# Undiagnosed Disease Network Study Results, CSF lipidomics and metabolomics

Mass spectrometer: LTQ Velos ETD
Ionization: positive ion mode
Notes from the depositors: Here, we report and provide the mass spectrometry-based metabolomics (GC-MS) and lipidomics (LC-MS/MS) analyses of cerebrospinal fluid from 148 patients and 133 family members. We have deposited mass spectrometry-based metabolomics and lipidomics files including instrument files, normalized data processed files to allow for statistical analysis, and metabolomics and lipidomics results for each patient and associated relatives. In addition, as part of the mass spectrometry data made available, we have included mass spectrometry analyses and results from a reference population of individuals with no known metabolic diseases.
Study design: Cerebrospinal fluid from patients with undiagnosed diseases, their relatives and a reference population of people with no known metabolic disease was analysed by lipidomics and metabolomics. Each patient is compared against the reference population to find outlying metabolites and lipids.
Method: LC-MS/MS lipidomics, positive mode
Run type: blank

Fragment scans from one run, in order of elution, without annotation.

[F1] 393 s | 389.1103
mz: 372.120, 371.269, 353.273, 350.747, 347.184, 345.345, 342.143, 330.912, 330.009, 328.738, 327.341, 315.183, 305.245, 304.237, 301.281, 289.224, 277.219, 269.092, 241.158, 223.093, 185.165, 169.204, 164.090, 151.184, 138.110, 137.114, 123.135, 111.130
Abund: 48, 100, 9, 9, 9, 10, 6, 10, 7, 36, 6, 9, 8, 8, 6, 6, 21, 6, 6, 6, 7, 5, 6, 6, 7, 6, 10, 8

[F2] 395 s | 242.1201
mz: 225.166, 224.227, 214.081, 211.112, 207.140, 206.104, 205.219, 202.237, 200.009, 197.040, 196.205, 183.143, 182.131, 179.214, 178.014, 158.096, 155.076, 152.076, 141.054, 112.071, 101.036, 81.014, 72.035
Abund: 51, 100, 8, 4, 9, 6, 7, 4, 7, 12, 19, 4, 71, 4, 4, 3, 6, 4, 9, 8, 6, 11, 4

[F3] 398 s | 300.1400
mz: 284.077, 283.127, 282.119, 268.206, 265.281, 259.095, 244.951, 240.985, 240.039, 230.110, 226.085, 225.039, 211.912, 207.122, 206.022, 181.075, 179.050, 164.865, 161.183, 158.891, 152.107, 117.040, 116.085, 111.065
Abund: 33, 64, 100, 4, 12, 11, 4, 22, 17, 12, 8, 4, 21, 3, 4, 14, 8, 5, 4, 24, 11, 8, 5, 11

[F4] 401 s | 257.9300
mz: 241.099, 240.080, 239.235, 230.108, 228.127, 225.274, 224.105, 223.145, 222.066, 216.165, 215.193, 201.182, 198.155, 197.216, 195.195, 187.979, 187.103, 174.067, 173.101, 169.986, 167.896, 167.189, 156.146, 149.107, 138.928, 127.002, 110.994, 97.075
Abund: 100, 57, 22, 5, 7, 10, 4, 10, 3, 4, 7, 6, 4, 3, 5, 3, 11, 8, 3, 4, 11, 6, 4, 7, 5, 4, 6, 6

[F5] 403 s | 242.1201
mz: 225.201, 224.088, 223.191, 213.113, 208.019, 207.210, 206.146, 201.081, 200.128, 196.064, 184.000, 181.983, 168.944, 156.101, 148.029, 142.089, 140.104, 139.076, 137.061, 132.111, 96.086, 81.021
Abund: 52, 62, 8, 6, 10, 4, 17, 5, 33, 22, 4, 100, 7, 5, 7, 3, 13, 39, 3, 7, 3, 5

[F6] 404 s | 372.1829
mz: 356.953, 356.001, 355.139, 354.195, 353.179, 337.120, 336.166, 329.853, 327.204, 323.259, 314.235, 313.190, 311.232, 309.002, 298.210, 286.850, 269.229, 268.162, 260.136, 255.101, 211.209, 208.198, 207.145, 203.982, 186.929, 185.985, 133.022, 128.958
Abund: 7, 92, 74, 100, 7, 38, 10, 17, 6, 6, 17, 11, 13, 17, 6, 9, 34, 10, 17, 9, 7, 15, 10, 8, 9, 10, 9, 20

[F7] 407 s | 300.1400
mz: 284.248, 283.228, 282.260, 268.147, 266.301, 265.321, 258.062, 244.766, 242.264, 240.734, 240.127, 229.219, 227.192, 216.943, 198.064, 180.087, 168.017, 164.932, 155.993, 139.077, 123.029, 80.979
Abund: 5, 71, 100, 13, 15, 13, 10, 11, 7, 4, 10, 16, 6, 5, 4, 5, 16, 15, 12, 8, 5, 3

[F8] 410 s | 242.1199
mz: 237.974, 225.153, 224.139, 214.882, 214.170, 210.202, 202.259, 200.142, 199.086, 195.901, 183.203, 182.030, 181.197, 180.184, 170.222, 169.201, 164.170, 155.084, 154.153, 150.052, 138.102, 114.099, 109.092, 105.966, 88.083, 80.995
Abund: 6, 26, 100, 4, 9, 3, 7, 17, 4, 7, 9, 20, 6, 4, 9, 8, 11, 5, 7, 4, 8, 5, 7, 4, 4, 3

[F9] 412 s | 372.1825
mz: 355.977, 355.143, 354.162, 353.055, 340.311, 336.198, 329.708, 328.156, 326.136, 313.996, 312.996, 311.985, 309.157, 298.153, 286.976, 284.089, 283.078, 278.894, 269.164, 268.196, 259.282, 242.014, 186.974, 186.055, 159.018, 147.057, 128.930, 113.132
Abund: 52, 100, 99, 13, 16, 9, 33, 16, 15, 24, 19, 30, 30, 10, 21, 13, 19, 10, 21, 14, 12, 27, 13, 11, 17, 10, 18, 10

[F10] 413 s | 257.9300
mz: 241.158, 240.183, 229.919, 228.115, 216.225, 215.244, 212.138, 202.130, 201.123, 200.183, 198.142, 183.912, 183.096, 170.092, 169.032, 168.121, 109.105
Abund: 100, 34, 11, 13, 14, 12, 12, 3, 6, 9, 16, 8, 3, 8, 4, 6, 4

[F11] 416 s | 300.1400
mz: 283.230, 272.246, 269.968, 265.193, 264.269, 258.222, 257.056, 246.107, 241.804, 224.029, 222.278, 212.170, 199.095, 194.181, 187.154, 164.890, 101.965, 95.127, 85.118, 84.027, 74.105
Abund: 100, 6, 8, 58, 44, 42, 44, 8, 18, 9, 24, 11, 14, 19, 5, 6, 15, 6, 4, 18, 9

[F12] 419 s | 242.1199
mz: 225.129, 224.170, 223.218, 200.124, 199.034, 196.223, 185.142, 182.939, 182.177, 174.138, 170.172, 167.204, 154.117, 141.862, 138.174, 135.099, 130.019, 100.063, 95.021
Abund: 27, 100, 13, 17, 14, 17, 6, 16, 22, 5, 6, 8, 6, 4, 5, 5, 4, 8, 5

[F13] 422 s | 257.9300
mz: 241.025, 240.249, 229.155, 225.082, 223.232, 222.274, 221.120, 216.170, 215.135, 213.024, 204.005, 201.146, 199.100, 198.065, 185.046, 173.216, 168.059, 166.883, 165.175, 157.049, 156.184, 149.119, 145.031, 141.109, 138.069, 128.108, 124.061, 112.103
Abund: 100, 38, 8, 12, 11, 4, 9, 13, 4, 13, 5, 12, 8, 20, 10, 5, 4, 4, 7, 8, 6, 3, 3, 8, 3, 4, 7, 4

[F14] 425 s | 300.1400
mz: 283.154, 282.310, 272.341, 270.146, 268.283, 265.335, 259.062, 255.264, 254.298, 245.142, 243.133, 242.072, 241.127, 240.080, 225.092, 208.119, 207.204, 193.045, 185.852, 182.167, 171.086, 168.084, 160.909, 143.102, 127.100, 81.007
Abund: 100, 79, 8, 13, 3, 20, 4, 4, 30, 5, 9, 3, 5, 27, 6, 4, 4, 4, 5, 6, 15, 6, 11, 6, 16, 3

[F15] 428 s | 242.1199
mz: 227.043, 225.201, 224.241, 214.271, 209.850, 200.039, 199.097, 196.098, 195.235, 187.974, 184.796, 182.951, 182.177, 180.095, 165.084, 154.997, 139.150, 128.149, 124.043, 111.031, 98.121, 81.044
Abund: 3, 52, 100, 5, 5, 14, 13, 3, 9, 8, 5, 10, 56, 5, 3, 9, 16, 11, 4, 3, 3, 4

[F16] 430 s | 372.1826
mz: 372.178, 356.997, 355.970, 355.205, 354.258, 337.319, 336.245, 331.960, 329.938, 326.153, 314.358, 311.248, 310.186, 309.207, 287.037, 283.288, 281.832, 269.111, 260.095, 259.198, 228.004, 210.217, 196.901, 186.082, 178.104, 177.208, 166.123, 159.128
Abund: 100, 3, 6, 16, 11, 6, 6, 2, 5, 3, 3, 2, 3, 2, 5, 3, 2, 4, 2, 1, 2, 2, 2, 4, 4, 2, 1, 3

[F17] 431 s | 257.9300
mz: 241.116, 240.134, 239.164, 230.206, 229.118, 221.191, 216.055, 214.156, 213.040, 199.117, 198.243, 197.157, 182.140, 176.137, 162.099, 147.974, 137.055, 123.115, 85.951
Abund: 100, 63, 14, 4, 12, 3, 12, 9, 8, 9, 14, 3, 3, 6, 4, 4, 4, 4, 4

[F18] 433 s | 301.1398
mz: 283.121, 273.285, 245.060, 240.931, 240.169, 227.173
Abund: 9, 5, 5, 7, 100, 3

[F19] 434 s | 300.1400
mz: 283.106, 282.172, 270.195, 265.249, 257.315, 256.208, 254.289, 246.071, 245.132, 242.257, 240.227, 237.247, 230.084, 226.044, 218.117, 211.974, 211.134, 205.180, 198.862, 187.010, 162.910, 153.105, 152.012, 144.000, 141.932, 127.972, 110.995, 81.090
Abund: 100, 53, 22, 5, 8, 13, 21, 13, 37, 8, 31, 9, 7, 4, 7, 34, 4, 10, 41, 9, 10, 15, 13, 5, 4, 15, 24, 10

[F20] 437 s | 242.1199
mz: 225.189, 223.994, 215.220, 212.131, 207.223, 206.177, 200.046, 196.172, 186.080, 184.163, 182.127, 180.976, 171.195, 168.134, 142.083, 136.967, 130.166, 124.946, 122.117, 88.103, 80.999, 73.100
Abund: 39, 100, 6, 3, 11, 21, 19, 14, 4, 17, 66, 15, 8, 9, 12, 4, 11, 7, 7, 9, 5, 9

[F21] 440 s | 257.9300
mz: 241.149, 239.948, 229.131, 223.086, 217.132, 216.082, 214.049, 213.191, 212.097, 201.177, 198.066, 197.249, 187.199, 186.202, 184.205, 156.817, 149.941, 138.052, 123.085, 100.046
Abund: 100, 69, 5, 8, 4, 7, 3, 26, 27, 11, 7, 14, 5, 20, 12, 7, 10, 5, 6, 3

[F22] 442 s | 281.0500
mz: 267.009, 264.982, 264.274, 263.165, 253.127, 245.224, 239.150, 237.087, 235.141, 223.054, 221.066, 217.085, 206.999, 206.033, 205.214, 197.100, 193.198, 191.032, 165.117, 155.105, 152.964, 151.005, 150.003, 148.930, 126.999, 125.048, 123.145, 106.090
Abund: 19, 9, 18, 100, 6, 37, 5, 8, 17, 25, 10, 5, 48, 37, 15, 5, 7, 7, 11, 6, 9, 19, 11, 8, 5, 8, 6, 6

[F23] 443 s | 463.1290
mz: 460.705, 392.149, 343.131, 334.801, 328.215, 310.741, 309.271, 302.998, 274.867, 235.091, 164.923, 142.948, 128.954, 126.890, 121.051, 115.963, 100.996
Abund: 16, 16, 100, 14, 14, 19, 20, 17, 15, 14, 14, 28, 22, 14, 14, 18, 16

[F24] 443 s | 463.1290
mz: 455.231, 454.194, 446.108, 445.334, 444.472, 431.188, 421.440, 419.106, 417.299, 405.032, 403.270, 402.240, 395.229, 389.241, 385.270, 383.163, 378.042, 374.384, 371.345, 351.191, 349.214, 343.030, 335.929, 329.148, 227.171, 211.244, 165.063, 139.118
Abund: 7, 20, 32, 100, 22, 5, 7, 5, 9, 22, 36, 7, 6, 5, 5, 7, 21, 7, 6, 9, 6, 17, 8, 8, 6, 5, 10, 6

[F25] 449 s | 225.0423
mz: 211.007, 209.202, 209.029, 182.009, 166.957, 120.107, 105.033, 103.885, 97.855
Abund: 15, 4, 100, 3, 17, 3, 5, 3, 3

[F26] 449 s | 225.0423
mz: 212.264, 211.202, 209.882, 208.974, 208.025, 207.096, 197.192, 196.078, 189.114, 167.090, 165.078, 148.996, 111.123
Abund: 4, 18, 5, 100, 6, 22, 6, 7, 4, 4, 6, 5, 4

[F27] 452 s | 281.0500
mz: 266.976, 264.195, 263.150, 262.278, 245.157, 240.265, 235.246, 221.172, 217.143, 208.973, 207.054, 206.030, 205.069, 197.144, 192.956, 181.038, 178.978, 171.031, 169.068, 167.153, 151.068, 149.990, 149.034, 143.125, 138.184, 123.063, 107.069, 81.018
Abund: 6, 26, 96, 11, 57, 5, 24, 25, 6, 9, 100, 31, 33, 7, 7, 8, 4, 19, 16, 10, 29, 23, 5, 5, 11, 9, 14, 6

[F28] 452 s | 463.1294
mz: 434.402, 398.327, 360.679, 350.670, 343.177, 343.131, 164.922, 160.200, 142.948, 137.076, 135.994
Abund: 14, 20, 15, 17, 13, 100, 22, 15, 25, 13, 15

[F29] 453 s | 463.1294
mz: 454.802, 446.163, 445.263, 444.656, 431.219, 427.273, 422.115, 420.789, 417.266, 405.160, 403.117, 399.899, 395.191, 389.100, 387.312, 383.204, 377.991, 375.393, 371.223, 349.163, 345.398, 343.126, 326.990, 307.095, 290.903, 221.148, 164.897, 147.004
Abund: 7, 35, 100, 27, 5, 18, 6, 9, 5, 20, 21, 13, 4, 8, 7, 7, 7, 4, 6, 4, 5, 5, 5, 8, 6, 4, 8, 4

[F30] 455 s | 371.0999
mz: 355.069, 339.037, 330.846, 299.061, 285.009, 281.050, 268.975, 268.264, 266.998, 258.100, 209.079, 158.964, 149.044, 133.086
Abund: 100, 5, 7, 6, 100, 14, 5, 6, 72, 6, 5, 11, 10, 6

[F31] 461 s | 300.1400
mz: 283.331, 282.254, 281.153, 265.233, 258.180, 253.932, 253.261, 245.015, 241.172, 240.270, 226.197, 223.241, 218.110, 216.161, 212.141, 203.133, 201.032, 199.186, 195.982, 189.104, 174.113, 168.164, 164.988, 137.180, 123.003, 114.092
Abund: 54, 100, 9, 9, 5, 14, 3, 9, 7, 30, 11, 11, 14, 4, 6, 6, 4, 3, 4, 6, 9, 18, 23, 4, 14, 3

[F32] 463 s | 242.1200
mz: 225.093, 224.159, 207.159, 206.002, 205.143, 200.938, 198.120, 196.111, 195.107, 191.228, 183.919, 181.983, 172.005, 171.099, 165.983, 165.052, 154.073, 153.038, 143.190, 135.105, 127.046, 120.153, 110.974, 107.146, 106.036, 105.023, 81.062, 73.103
Abund: 50, 100, 7, 5, 7, 14, 4, 27, 9, 6, 14, 60, 9, 7, 4, 15, 17, 5, 5, 6, 7, 4, 3, 7, 9, 8, 3, 6

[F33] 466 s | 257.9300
mz: 241.114, 240.156, 239.101, 230.166, 229.286, 226.085, 215.139, 213.033, 201.963, 201.100, 200.009, 199.046, 197.997, 197.096, 196.042, 186.051, 185.125, 169.119, 168.040, 166.077, 162.021, 142.060, 125.084, 123.137, 110.958, 73.998
Abund: 100, 43, 20, 3, 7, 4, 28, 7, 5, 5, 5, 12, 22, 16, 5, 6, 14, 7, 4, 5, 4, 3, 3, 6, 4, 7

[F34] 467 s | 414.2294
mz: 414.230, 398.860, 397.325, 396.272, 395.315, 383.246, 379.202, 372.082, 357.217, 356.239, 355.035, 354.258, 351.138, 345.053, 330.058, 329.018, 327.080, 313.774, 303.186, 302.147, 301.120, 279.147, 278.136, 249.178, 225.227, 223.254, 221.088, 133.071
Abund: 100, 2, 23, 9, 5, 2, 3, 1, 13, 2, 2, 2, 1, 2, 2, 7, 12, 1, 1, 10, 30, 1, 2, 1, 1, 2, 1, 2

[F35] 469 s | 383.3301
mz: 366.325, 365.300, 355.265, 347.203, 327.168, 325.209, 322.957, 309.283, 301.186, 299.030, 295.302, 283.062, 281.144, 267.192, 257.117, 253.162, 247.091, 239.041, 196.991, 189.169, 179.042, 175.102, 163.036, 161.186, 157.082, 144.943, 136.998, 95.120
Abund: 20, 100, 6, 9, 5, 4, 27, 6, 7, 6, 5, 6, 4, 8, 7, 17, 13, 10, 8, 6, 7, 6, 9, 6, 7, 9, 10, 5

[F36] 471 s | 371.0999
mz: 355.069, 339.037, 299.062, 285.009, 281.050, 268.977, 266.999, 149.045
Abund: 88, 4, 6, 100, 11, 4, 64, 6

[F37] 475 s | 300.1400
mz: 286.255, 283.235, 282.162, 272.034, 268.176, 265.225, 264.294, 258.104, 241.256, 240.133, 236.140, 226.232, 224.258, 214.983, 209.146, 202.114, 200.120, 195.194, 176.083, 174.005, 171.125, 168.079, 165.180, 161.061, 159.092, 153.100, 137.154, 122.986
Abund: 3, 72, 100, 9, 14, 9, 4, 8, 7, 22, 4, 25, 19, 11, 6, 12, 10, 3, 4, 4, 8, 5, 3, 4, 14, 5, 8, 6

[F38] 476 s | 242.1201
mz: 239.191, 225.121, 224.173, 214.106, 205.912, 201.033, 200.078, 199.138, 196.868, 195.007, 193.094, 188.181, 185.923, 184.895, 184.171, 183.222, 182.076, 181.164, 166.153, 143.022, 128.951, 122.054, 114.004, 112.096, 111.076, 106.115, 95.026, 94.059
Abund: 8, 87, 100, 13, 18, 9, 54, 5, 8, 14, 11, 7, 3, 4, 12, 33, 75, 7, 6, 7, 7, 11, 3, 19, 12, 11, 5, 3

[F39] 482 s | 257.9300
mz: 241.154, 240.175, 239.160, 223.145, 216.920, 216.145, 214.120, 213.221, 202.104, 201.243, 199.066, 198.093, 196.941, 187.190, 186.010, 169.163, 141.033, 137.910, 128.963, 127.970, 123.961, 113.972, 109.084, 107.073
Abund: 100, 62, 6, 11, 6, 10, 8, 4, 6, 6, 21, 12, 6, 4, 7, 9, 14, 6, 7, 12, 5, 15, 4, 13

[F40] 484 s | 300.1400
mz: 283.222, 282.253, 265.194, 257.935, 254.018, 245.092, 242.195, 241.230, 240.065, 236.122, 216.093, 212.242, 202.229, 200.931, 180.046, 168.952, 164.874, 160.039, 149.965, 132.045, 123.045, 112.107
Abund: 100, 46, 8, 6, 11, 16, 12, 9, 9, 6, 5, 6, 4, 4, 5, 4, 10, 6, 6, 5, 10, 5

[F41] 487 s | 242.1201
mz: 225.057, 224.147, 214.129, 206.248, 200.101, 198.147, 182.913, 182.019, 180.945, 177.983, 169.034, 166.968, 156.997, 156.012, 141.121, 138.033, 137.163, 130.063, 127.093, 124.129, 121.106, 118.023, 115.908, 115.074, 106.010, 95.027, 88.075, 80.999
Abund: 43, 100, 10, 10, 13, 4, 18, 67, 5, 7, 12, 9, 6, 17, 10, 7, 9, 6, 6, 29, 10, 15, 4, 7, 4, 5, 4, 11

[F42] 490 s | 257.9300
mz: 241.181, 240.217, 239.212, 230.234, 223.169, 217.052, 216.061, 215.078, 213.046, 198.845, 198.044, 191.178, 173.106, 168.086, 163.123, 160.114, 155.101, 151.190, 83.014
Abund: 100, 70, 23, 9, 6, 4, 21, 14, 12, 10, 6, 4, 9, 9, 7, 4, 4, 4, 4

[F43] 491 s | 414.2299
mz: 405.769, 397.165, 396.241, 395.277, 382.263, 379.179, 377.985, 372.196, 357.087, 356.158, 355.296, 354.169, 350.794, 340.119, 337.396, 329.902, 329.021, 327.002, 325.215, 302.100, 301.104, 299.235, 277.890, 269.279, 256.135, 255.134, 253.114, 153.052
Abund: 9, 100, 85, 59, 9, 11, 25, 9, 94, 12, 14, 16, 8, 9, 8, 11, 52, 64, 10, 18, 98, 9, 12, 8, 9, 18, 11, 9

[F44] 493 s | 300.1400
mz: 283.307, 282.216, 264.853, 264.141, 259.043, 258.153, 249.284, 242.067, 239.968, 238.236, 231.081, 226.122, 223.061, 212.270, 196.768, 182.111, 180.102, 153.069, 152.187, 141.918, 138.106, 136.095
Abund: 58, 100, 12, 13, 15, 18, 8, 15, 6, 10, 9, 5, 7, 9, 5, 4, 11, 8, 5, 3, 3, 5

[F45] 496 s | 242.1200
mz: 225.152, 224.187, 214.202, 210.180, 207.181, 206.236, 204.859, 202.021, 197.169, 184.200, 183.142, 182.085, 175.022, 171.108, 169.157, 164.115, 159.094, 157.007, 149.015, 147.082, 142.104, 110.989, 109.989, 98.007, 80.984
Abund: 44, 100, 6, 13, 5, 15, 3, 6, 4, 7, 5, 35, 5, 4, 4, 7, 8, 4, 9, 6, 10, 7, 9, 4, 14

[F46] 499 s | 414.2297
mz: 406.007, 399.061, 397.246, 396.296, 395.405, 383.293, 379.233, 358.963, 357.179, 356.059, 354.204, 350.985, 344.981, 341.165, 329.907, 328.982, 326.913, 302.301, 301.151, 297.322, 291.131, 282.120, 277.958, 224.200, 212.193, 188.945, 181.179, 123.143
Abund: 10, 7, 100, 56, 15, 8, 9, 7, 48, 9, 20, 18, 18, 9, 9, 38, 90, 11, 46, 10, 7, 10, 10, 12, 7, 8, 7, 10

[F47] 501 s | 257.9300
mz: 241.140, 240.138, 239.046, 229.059, 223.080, 222.225, 215.016, 214.004, 212.124, 199.005, 196.944, 195.979, 194.154, 180.010, 174.986, 168.156, 166.963, 158.009, 155.060, 143.039, 125.149, 123.078, 120.064, 119.031, 113.065
Abund: 100, 59, 25, 10, 3, 15, 7, 4, 12, 14, 4, 4, 6, 5, 4, 4, 4, 5, 5, 7, 7, 4, 4, 3, 5

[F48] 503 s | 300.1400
mz: 283.333, 271.148, 265.197, 264.321, 254.273, 246.268, 243.192, 240.151, 236.163, 226.205, 223.128, 216.987, 215.169, 212.174, 207.087, 199.123, 198.129, 195.912, 178.039, 164.942, 137.008, 135.060, 132.985, 123.057, 121.110, 112.060, 105.949, 97.099
Abund: 100, 7, 26, 3, 22, 4, 3, 17, 4, 10, 4, 6, 6, 24, 8, 7, 4, 10, 6, 10, 3, 4, 3, 3, 5, 13, 8, 8

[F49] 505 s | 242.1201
mz: 227.078, 225.162, 224.113, 206.897, 200.212, 199.253, 197.200, 184.024, 181.982, 179.160, 169.984, 165.946, 165.017, 163.160, 155.892, 154.067, 153.024, 152.078, 146.941, 146.165, 137.110, 136.032, 130.059, 120.950, 116.076, 94.085, 87.922, 81.006
Abund: 4, 63, 100, 10, 19, 7, 5, 9, 69, 8, 16, 4, 9, 4, 5, 17, 11, 5, 4, 7, 12, 4, 8, 4, 3, 4, 15, 11

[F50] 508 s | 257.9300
mz: 241.130, 240.188, 239.151, 225.178, 223.174, 222.038, 220.045, 217.187, 216.223, 214.976, 212.097, 207.262, 201.008, 200.036, 198.993, 198.041, 195.037, 172.042, 168.164, 156.115, 153.097, 136.822, 136.024, 121.112, 111.122, 100.002, 99.105, 89.095
Abund: 100, 31, 19, 8, 7, 4, 4, 4, 6, 20, 7, 4, 5, 12, 12, 18, 12, 6, 10, 7, 7, 7, 11, 6, 7, 9, 7, 3

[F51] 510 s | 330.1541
mz: 330.155, 313.888, 313.164, 312.307, 311.678, 295.293, 284.230, 270.196, 269.246, 258.180, 256.245, 254.244, 253.062, 245.021, 209.208, 207.095, 206.173, 197.244, 186.004, 184.082, 180.917, 177.160, 169.153, 164.948, 163.079, 158.190, 157.197, 150.995
Abund: 100, 7, 36, 23, 12, 10, 6, 13, 38, 6, 10, 6, 10, 24, 6, 95, 5, 10, 23, 10, 8, 6, 8, 7, 8, 6, 7, 6
